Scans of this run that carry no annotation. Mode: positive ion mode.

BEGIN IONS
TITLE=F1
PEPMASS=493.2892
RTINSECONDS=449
91.058 6
113.061 6
116.945 9
133.106 6
144.975 6
145.095 6
159.125 7
160.979 6
166.092 9
179.145 6
183.178 6
185.040 7
197.145 7
199.006 7
219.999 6
226.869 7
277.215 7
291.198 6
326.201 6
327.308 7
331.099 6
334.316 6
337.114 7
354.239 8
413.327 100
414.328 7
429.117 7
435.325 6
451.308 6
453.299 7
459.339 6
469.123 6
479.384 9
491.259 6
491.337 9
491.783 6
END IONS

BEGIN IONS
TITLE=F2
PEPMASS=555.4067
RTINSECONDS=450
111.078 6
114.137 8
121.099 10
133.087 10
135.113 13
196.097 8
211.136 6
239.200 6
254.144 8
269.239 6
297.238 7
300.056 7
309.279 100
310.281 29
311.265 6
311.276 6
318.033 6
327.765 8
337.111 6
353.315 6
357.070 12
375.181 6
487.274 6
539.399 6
546.883 61
547.384 22
547.894 9
548.390 6
549.358 12
549.871 21
550.366 8
END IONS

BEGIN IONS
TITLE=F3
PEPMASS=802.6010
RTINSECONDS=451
89.057 4
97.103 4
109.100 4
121.099 3
133.085 10
157.100 6
166.125 4
175.147 4
191.180 4
205.109 4
221.132 4
222.145 3
229.109 4
233.083 3
283.264 100
284.268 32
285.270 3
289.176 4
300.183 5
369.129 4
397.242 5
402.918 5
415.339 7
460.362 4
485.306 4
488.320 4
491.320 6
515.273 4
525.321 4
531.353 4
611.499 4
614.185 4
785.557 28
785.638 4
786.567 12
787.563 7
END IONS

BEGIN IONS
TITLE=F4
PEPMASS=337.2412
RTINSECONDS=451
149.023 100
176.988 73
195.051 80
235.134 77
247.037 87
273.185 87
293.275 67
301.169 70
335.142 67
335.199 63
335.264 50
END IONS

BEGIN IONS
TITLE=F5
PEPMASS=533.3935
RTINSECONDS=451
109.103 6
129.092 6
133.086 16
135.116 6
136.123 6
149.132 7
177.113 8
208.211 6
221.227 6
243.146 8
269.243 6
295.691 7
309.280 100
309.339 6
310.281 30
311.285 8
333.203 9
390.190 5
435.364 18
436.373 7
452.393 34
453.397 14
454.387 9
457.350 43
495.414 5
524.873 40
525.377 28
525.884 14
527.352 32
END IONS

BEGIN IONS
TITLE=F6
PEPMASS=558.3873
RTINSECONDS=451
109.102 24
127.074 29
149.137 25
169.046 27
177.113 27
191.101 22
227.034 22
261.149 32
265.144 21
271.836 22
275.163 22
283.150 29
285.147 21
297.200 22
298.168 24
301.165 26
309.281 100
313.275 22
314.272 48
321.086 22
356.251 31
393.212 23
393.243 22
439.333 35
440.339 35
470.299 22
479.331 31
546.890 22
547.384 52
547.889 27
548.381 22
550.366 26
555.388 58
555.546 35
555.899 41
556.399 65
END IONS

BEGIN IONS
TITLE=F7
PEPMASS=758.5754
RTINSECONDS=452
133.086 3
145.100 5
149.134 3
166.089 3
177.112 4
194.122 3
205.102 3
221.145 5
239.160 3
255.225 3
265.163 4
283.263 100
284.267 20
285.270 4
327.196 3
337.101 4
338.104 3
344.255 3
365.083 3
365.133 3
366.150 5
440.205 3
479.336 2
481.223 2
484.290 3
493.341 2
507.280 3
555.270 3
741.539 18
742.546 9
743.535 4
747.528 4
750.003 3
755.544 4
756.034 6
756.531 8
END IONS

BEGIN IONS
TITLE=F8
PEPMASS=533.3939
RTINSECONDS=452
107.087 10
117.092 10
121.101 8
133.085 22
190.165 8
193.123 10
209.153 8
269.257 9
287.074 8
295.222 14
295.691 9
309.277 100
310.282 13
340.213 8
407.228 9
435.369 40
436.371 9
452.394 95
453.400 10
453.490 8
454.273 8
454.396 10
457.350 100
488.350 9
514.378 8
517.361 9
524.872 41
525.376 19
525.877 14
526.890 8
527.344 27
527.866 11
531.324 10
531.365 18
END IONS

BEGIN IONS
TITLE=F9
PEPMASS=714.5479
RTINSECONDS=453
97.068 4
133.086 6
134.064 3
137.129 3
177.094 3
177.114 4
211.145 4
221.134 5
276.157 3
283.263 100
284.266 28
285.268 5
291.219 3
307.279 4
314.871 3
327.295 3
337.108 3
339.107 3
340.723 3
347.255 3
353.218 3
363.789 4
366.144 5
368.132 6
371.243 4
371.325 3
389.279 4
415.347 5
562.330 3
577.289 3
697.509 29
698.516 9
698.924 3
699.514 4
711.511 3
714.538 98
END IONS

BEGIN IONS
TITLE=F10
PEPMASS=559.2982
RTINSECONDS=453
113.105 51
127.070 57
142.940 92
163.115 68
205.142 62
210.112 62
213.114 54
265.103 51
269.729 54
285.026 54
285.278 62
289.170 59
301.167 62
313.272 51
319.144 62
327.294 62
335.218 59
347.239 51
361.241 51
383.297 57
417.369 51
428.298 59
455.335 70
465.448 54
483.337 100
510.000 54
516.328 54
521.328 73
524.301 54
527.403 43
540.423 65
544.319 54
556.334 57
556.388 65
557.354 62
557.397 51
END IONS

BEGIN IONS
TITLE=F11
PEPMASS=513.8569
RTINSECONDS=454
95.048 7
133.089 6
153.128 7
186.047 8
196.186 6
211.082 8
218.095 7
239.157 9
255.086 7
265.254 10
274.172 7
277.216 8
309.279 100
310.281 16
313.191 6
340.217 7
347.176 7
350.187 7
405.789 8
435.368 48
436.368 20
459.177 6
459.368 7
470.800 6
493.867 6
502.284 7
502.395 7
502.860 33
503.358 8
505.339 24
505.846 19
506.339 11
511.367 14
511.872 15
512.327 12
513.850 16
END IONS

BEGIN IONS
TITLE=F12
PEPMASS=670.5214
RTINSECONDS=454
97.100 2
111.076 3
133.084 8
158.151 3
161.062 2
177.108 3
202.895 3
219.176 2
221.138 2
237.218 3
253.105 2
267.061 3
283.263 100
284.267 25
285.272 5
320.182 3
337.099 3
339.275 2
343.150 2
347.254 6
353.076 2
363.201 2
404.969 3
411.448 2
415.334 3
459.361 4
478.784 2
490.043 2
511.307 3
590.447 3
602.457 4
627.407 2
637.472 3
653.485 25
654.489 7
670.514 57
END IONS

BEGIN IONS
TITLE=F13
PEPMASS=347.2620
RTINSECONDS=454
94.071 7
149.032 6
166.117 6
212.212 7
218.103 7
225.231 8
228.030 6
246.150 8
278.900 6
280.879 6
290.134 10
302.260 6
304.168 8
305.720 7
339.297 7
347.257 100
END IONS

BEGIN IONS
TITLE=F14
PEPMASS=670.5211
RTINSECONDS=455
127.072 5
131.072 6
133.085 8
141.121 6
177.108 7
190.121 6
200.132 7
221.138 5
234.972 5
254.144 5
257.138 5
262.171 5
264.261 5
265.167 10
268.262 5
281.249 6
283.262 100
284.264 42
285.270 8
292.200 5
309.200 5
312.304 5
325.191 5
337.107 5
365.135 9
381.228 6
397.250 6
478.379 5
501.378 5
538.315 5
653.486 21
654.488 18
661.954 5
667.984 8
668.486 8
668.980 6
END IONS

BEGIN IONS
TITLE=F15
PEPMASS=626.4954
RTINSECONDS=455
109.100 4
133.088 4
134.066 4
145.097 4
156.075 6
159.100 4
177.110 5
185.113 5
205.122 4
248.050 4
250.172 4
261.229 4
277.215 6
282.324 4
283.263 100
283.303 4
284.267 20
285.266 5
291.158 4
319.189 4
353.252 4
354.310 5
359.969 5
375.204 4
381.213 5
415.252 4
448.752 4
473.309 4
546.399 4
558.324 4
569.300 5
569.604 4
592.478 4
609.455 37
610.463 17
611.478 6
END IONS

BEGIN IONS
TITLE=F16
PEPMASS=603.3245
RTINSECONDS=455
97.064 29
142.937 24
144.091 29
146.909 29
175.132 33
195.010 31
239.081 29
239.114 29
262.197 31
281.242 29
295.240 26
309.115 29
309.832 42
321.325 40
323.249 32
327.276 29
337.107 32
339.279 26
343.220 29
350.700 26
365.138 100
366.144 22
377.337 32
385.276 31
450.180 32
454.748 32
479.323 29
483.365 58
484.368 19
499.364 60
519.155 28
539.326 32
561.486 29
585.376 26
601.363 26
601.410 25
END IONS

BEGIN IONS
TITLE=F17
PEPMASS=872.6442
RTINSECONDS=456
113.073 4
121.099 5
133.087 2
161.112 3
165.089 4
177.111 4
186.962 3
193.087 3
213.120 3
221.144 2
263.147 3
265.235 3
273.760 3
274.158 2
308.231 3
309.188 5
309.279 100
310.282 29
329.242 3
337.111 3
393.346 3
397.339 3
403.330 3
419.329 2
441.263 3
441.350 5
484.351 3
537.282 3
548.139 3
585.847 3
595.339 5
823.523 3
855.608 16
856.613 8
857.623 4
870.602 4
END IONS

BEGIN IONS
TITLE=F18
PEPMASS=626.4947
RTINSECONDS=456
109.067 4
124.126 3
133.087 4
171.118 4
177.120 7
185.134 3
187.147 4
190.129 4
199.129 4
209.047 4
210.072 3
216.129 3
216.176 3
221.134 5
233.178 7
249.163 4
257.246 4
261.103 4
283.182 4
283.264 100
284.266 26
297.243 3
371.229 3
378.276 3
411.371 4
415.338 6
444.344 3
493.385 3
545.402 15
546.398 6
547.415 4
550.459 3
609.457 31
610.456 6
611.462 4
626.486 59
END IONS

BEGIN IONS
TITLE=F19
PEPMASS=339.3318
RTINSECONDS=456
107.085 6
113.133 4
121.101 4
123.116 5
125.098 9
139.111 7
149.131 8
153.162 4
154.129 4
163.073 7
167.113 5
167.144 5
181.157 7
183.173 4
186.112 6
192.086 6
195.174 6
209.185 4
213.192 5
215.026 5
216.190 4
219.210 8
223.210 6
233.226 6
241.141 4
247.243 4
255.229 8
279.235 4
302.284 5
304.304 11
313.117 4
319.300 4
321.318 13
322.316 4
331.226 4
337.105 100
END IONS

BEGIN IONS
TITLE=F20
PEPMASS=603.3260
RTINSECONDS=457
111.044 40
117.092 72
119.092 38
133.089 44
142.940 70
144.939 38
157.095 38
196.066 56
199.152 38
211.203 38
215.154 40
221.073 42
231.139 38
243.996 46
280.269 40
283.119 40
283.153 42
283.193 40
295.195 40
325.196 50
327.204 68
327.289 52
329.188 50
365.139 100
365.246 42
367.152 40
411.363 72
483.371 72
484.364 46
523.354 40
523.428 68
552.902 40
569.433 40
583.179 42
588.453 46
601.431 56
END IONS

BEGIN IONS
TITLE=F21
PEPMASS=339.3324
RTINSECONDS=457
91.053 4
97.064 3
107.086 2
121.102 3
122.105 2
125.097 3
135.116 4
139.112 4
149.135 3
159.132 2
163.079 3
163.149 4
167.146 4
171.137 4
195.172 3
199.168 3
205.196 5
209.192 4
210.195 2
233.224 3
251.240 3
257.248 6
275.263 2
295.195 3
303.306 5
304.315 2
307.213 3
313.206 3
321.312 5
331.215 3
332.217 2
337.106 100
END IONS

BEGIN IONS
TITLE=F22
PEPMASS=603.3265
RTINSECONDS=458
129.993 31
134.092 37
139.151 30
142.938 84
151.034 33
177.118 33
179.084 30
217.127 33
221.134 30
222.159 33
239.082 66
241.258 37
243.118 47
265.101 40
273.191 30
287.140 41
289.278 31
303.111 30
305.226 33
325.121 30
327.199 31
365.130 41
365.197 36
380.231 34
429.372 49
483.367 100
484.367 64
484.421 33
499.368 94
500.363 36
523.360 31
523.416 67
524.374 43
524.418 50
581.763 31
600.353 34
END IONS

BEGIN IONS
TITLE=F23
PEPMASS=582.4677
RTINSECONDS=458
105.072 3
133.088 5
140.046 3
141.114 3
146.127 3
149.132 4
160.142 4
167.041 4
171.100 3
173.116 4
177.113 5
178.112 3
187.131 3
210.112 4
212.149 3
265.154 7
283.262 100
284.266 35
285.269 6
310.153 4
334.200 4
357.190 4
367.190 3
372.221 3
459.364 3
463.263 3
483.371 3
484.373 3
501.376 46
502.378 20
503.384 9
505.327 3
541.433 3
565.433 23
566.429 7
567.443 5
END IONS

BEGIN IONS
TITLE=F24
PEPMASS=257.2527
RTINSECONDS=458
95.086 36
98.105 21
101.057 19
103.077 93
105.035 41
109.101 19
111.080 18
117.090 58
118.090 19
123.114 31
125.099 41
129.091 19
131.107 100
135.100 19
135.117 28
139.146 19
143.105 18
145.123 38
149.131 33
151.149 20
153.128 65
159.136 20
163.149 34
167.139 31
167.159 19
173.150 27
174.151 20
177.160 36
187.170 31
191.160 29
199.168 25
201.186 45
219.207 25
220.217 20
237.219 19
255.117 19
END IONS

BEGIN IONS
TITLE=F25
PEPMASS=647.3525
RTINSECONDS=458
142.936 29
151.036 15
195.057 13
207.098 11
221.073 10
239.089 11
250.117 18
265.098 18
287.148 11
295.185 11
307.134 10
307.168 10
309.131 17
310.162 22
313.310 12
331.173 15
337.102 21
347.252 12
354.191 12
377.267 11
379.319 22
391.281 16
421.351 12
527.391 100
528.394 43
543.386 23
559.302 11
567.391 18
568.489 12
584.407 11
602.414 15
607.425 16
625.435 17
626.444 18
636.958 17
637.443 12
END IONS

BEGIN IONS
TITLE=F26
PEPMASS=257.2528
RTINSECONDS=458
89.060 18
95.082 39
97.065 25
97.103 41
101.059 37
103.075 84
107.085 20
109.102 58
111.081 30
115.073 21
117.091 80
121.102 37
123.114 72
129.095 28
131.106 54
135.116 37
137.132 30
139.113 54
145.123 59
149.132 34
150.134 20
153.125 22
159.136 52
163.077 26
167.143 49
173.154 100
177.162 30
181.159 41
187.168 29
191.180 34
201.184 61
215.200 46
219.212 37
233.211 25
237.221 47
239.246 18
END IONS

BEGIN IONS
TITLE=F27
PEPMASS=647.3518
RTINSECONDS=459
121.103 15
142.938 29
151.034 42
155.984 15
182.100 15
221.076 19
239.089 37
243.121 17
244.120 21
250.119 16
265.105 33
309.126 16
309.283 23
329.180 17
337.107 45
361.307 20
362.338 16
389.224 22
483.362 21
527.393 100
528.398 57
529.397 26
543.391 22
544.403 15
567.392 22
567.444 36
568.437 15
602.422 50
607.422 28
608.431 20
610.446 16
625.432 38
626.439 35
637.966 16
644.438 34
645.464 17
END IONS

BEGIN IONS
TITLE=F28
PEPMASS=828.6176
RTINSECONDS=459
95.084 9
106.073 12
113.097 8
115.114 20
117.091 10
133.087 8
149.134 8
173.077 8
173.153 34
174.156 13
175.135 9
177.110 9
231.154 10
231.196 23
232.202 9
263.908 9
265.902 16
309.213 8
309.280 64
310.287 19
380.297 9
384.336 9
385.220 8
395.324 10
433.307 8
451.321 9
486.282 9
515.283 10
573.420 10
775.318 10
811.582 15
812.596 11
816.503 11
824.485 11
826.586 13
828.611 100
END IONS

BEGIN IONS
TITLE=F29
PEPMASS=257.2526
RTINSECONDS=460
95.087 55
96.089 26
97.064 30
97.101 28
103.075 97
109.109 24
111.081 42
117.090 100
121.099 27
123.116 22
125.097 43
131.107 56
132.114 25
135.116 69
139.111 39
141.982 23
145.123 23
149.130 44
153.145 23
154.130 23
154.161 27
159.141 53
163.078 31
164.076 22
167.144 47
173.152 41
181.158 28
187.169 45
191.169 52
201.185 86
209.191 26
215.196 33
219.209 47
223.135 24
240.250 25
241.147 23
END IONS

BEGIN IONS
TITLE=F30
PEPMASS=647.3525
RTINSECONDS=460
123.076 9
127.991 11
142.935 14
147.049 9
151.037 9
157.100 10
160.946 9
210.902 9
221.126 9
226.059 9
274.172 10
295.226 9
305.188 10
309.122 9
321.271 9
329.304 12
337.105 100
337.760 9
369.286 10
389.256 10
397.200 9
400.273 11
474.313 11
527.393 18
528.404 19
543.390 10
556.451 10
567.387 12
567.445 10
568.461 16
584.407 11
602.427 14
607.430 9
608.428 16
625.432 10
628.468 13
END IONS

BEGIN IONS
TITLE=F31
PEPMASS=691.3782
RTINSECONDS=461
94.071 4
133.086 4
173.119 5
183.097 5
237.080 4
239.092 8
243.124 4
253.225 5
256.870 4
265.097 9
265.148 5
283.109 5
285.849 6
287.156 4
291.259 4
309.279 16
309.332 5
313.286 5
314.917 4
326.988 5
331.085 5
347.246 5
367.149 5
370.295 4
441.741 5
484.355 6
492.458 5
528.388 7
571.418 27
572.423 12
591.436 6
611.409 5
632.292 5
667.228 5
679.494 8
691.369 100
END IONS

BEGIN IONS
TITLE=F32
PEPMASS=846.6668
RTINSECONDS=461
115.110 38
117.087 43
149.059 38
165.089 34
173.150 100
189.149 36
191.158 38
193.098 31
195.065 33
221.073 31
230.828 31
231.198 59
267.139 39
273.201 39
289.245 38
295.229 33
309.185 52
315.231 34
335.229 56
365.159 34
367.389 41
405.313 57
408.308 39
421.302 38
455.274 33
469.347 34
610.294 34
644.458 43
665.493 36
766.546 46
807.999 51
829.615 90
830.599 46
843.135 39
843.548 54
844.586 34
END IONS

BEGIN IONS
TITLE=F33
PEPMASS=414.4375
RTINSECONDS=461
93.073 12
95.084 11
109.098 12
111.080 11
115.110 12
117.089 11
139.144 13
147.116 13
173.097 10
173.132 11
174.135 11
202.140 11
215.180 12
219.182 12
227.136 11
239.117 14
239.234 14
331.211 8
352.270 12
352.393 9
372.302 11
378.417 15
390.221 11
394.356 11
394.411 11
396.422 100
397.427 15
397.473 16
398.239 15
398.418 11
411.315 27
412.308 35
END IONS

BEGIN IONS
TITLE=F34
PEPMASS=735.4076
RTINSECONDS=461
109.102 13
111.080 16
133.086 24
135.118 14
139.029 13
173.158 16
196.063 13
215.092 13
215.127 14
222.106 13
223.094 14
239.083 36
243.143 14
256.189 16
257.109 18
262.213 14
283.109 15
287.141 14
295.079 13
295.144 14
295.229 13
297.125 13
309.175 14
309.277 33
310.130 15
316.153 16
329.304 17
337.102 15
421.208 16
450.269 15
615.447 100
616.448 34
617.434 20
633.459 28
634.454 59
723.507 28
END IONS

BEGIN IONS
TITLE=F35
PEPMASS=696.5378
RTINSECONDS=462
99.043 5
107.083 3
119.088 3
121.102 3
127.105 3
133.088 7
134.085 3
157.125 3
161.100 3
177.116 5
187.114 3
199.067 3
239.166 3
249.094 3
265.174 3
284.814 3
292.826 3
298.178 3
309.178 3
309.278 100
310.283 25
311.279 5
312.290 3
315.023 3
315.185 3
320.171 3
335.295 3
382.230 3
382.297 3
394.249 3
441.368 5
678.553 3
679.499 28
680.504 21
683.514 3
693.380 5
END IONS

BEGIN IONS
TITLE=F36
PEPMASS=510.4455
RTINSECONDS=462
105.068 9
109.102 9
116.085 8
131.086 9
133.088 14
157.117 8
177.111 19
178.116 17
212.250 10
216.977 9
222.153 10
235.173 10
236.875 8
256.192 9
261.110 8
267.175 9
283.177 35
299.276 9
307.161 9
339.216 9
343.320 31
347.224 10
347.257 10
350.187 10
354.823 9
375.250 8
450.335 15
455.359 9
460.831 9
467.771 9
471.347 9
492.167 9
493.412 100
494.413 46
495.357 12
495.409 9
END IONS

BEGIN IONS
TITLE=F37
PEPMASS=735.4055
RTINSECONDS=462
131.011 7
133.090 6
142.936 6
166.004 5
187.111 6
190.049 5
193.981 7
194.108 6
199.969 6
201.098 5
205.084 6
213.088 6
221.076 7
239.095 6
240.083 5
251.040 5
277.186 5
283.132 5
313.053 7
353.196 6
365.141 8
425.352 5
455.324 5
522.231 7
581.265 6
615.443 34
616.452 22
631.426 5
633.459 7
634.457 16
635.476 6
655.412 6
694.028 6
697.552 6
733.456 5
735.395 100
END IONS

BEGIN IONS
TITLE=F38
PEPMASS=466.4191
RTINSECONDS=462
97.102 3
109.100 3
113.134 3
133.085 24
134.085 3
135.106 3
139.078 3
151.095 3
155.117 3
169.191 3
175.147 4
177.111 10
195.133 3
209.113 3
211.243 3
212.244 3
239.148 39
240.154 3
264.287 3
299.290 8
300.290 7
301.207 4
317.307 6
344.322 5
358.789 3
361.331 7
385.116 4
406.350 3
406.386 3
407.340 4
411.359 3
433.299 3
447.362 4
449.384 100
450.391 29
451.385 8
END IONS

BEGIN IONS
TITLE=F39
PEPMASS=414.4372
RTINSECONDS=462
93.069 7
95.080 9
125.094 9
128.067 7
135.118 7
139.148 7
141.017 8
149.057 7
151.110 7
153.165 9
186.992 7
204.109 6
217.197 6
233.168 7
237.153 7
267.263 8
285.029 7
301.131 7
350.767 7
358.288 6
371.340 7
378.409 5
379.411 9
395.353 8
396.419 43
397.344 7
397.426 28
398.427 6
405.465 7
411.327 5
411.369 7
412.162 7
412.243 7
412.332 7
412.365 6
414.431 100
END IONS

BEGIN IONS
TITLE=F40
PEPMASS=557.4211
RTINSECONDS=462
133.086 26
144.093 29
161.112 29
175.113 29
223.063 34
225.058 41
227.035 24
230.994 26
233.187 32
238.171 27
253.206 26
269.210 27
285.013 32
289.254 44
299.064 62
333.188 26
337.095 27
356.072 27
363.796 26
371.100 85
372.102 61
373.094 95
391.298 35
395.328 27
402.184 29
443.226 30
463.336 26
533.941 29
535.242 28
537.155 28
548.896 89
549.406 51
550.408 26
551.383 100
551.870 32
555.406 33
END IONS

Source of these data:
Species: Homo sapiens
Mass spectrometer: maXis
Sample: material: skin swab
Data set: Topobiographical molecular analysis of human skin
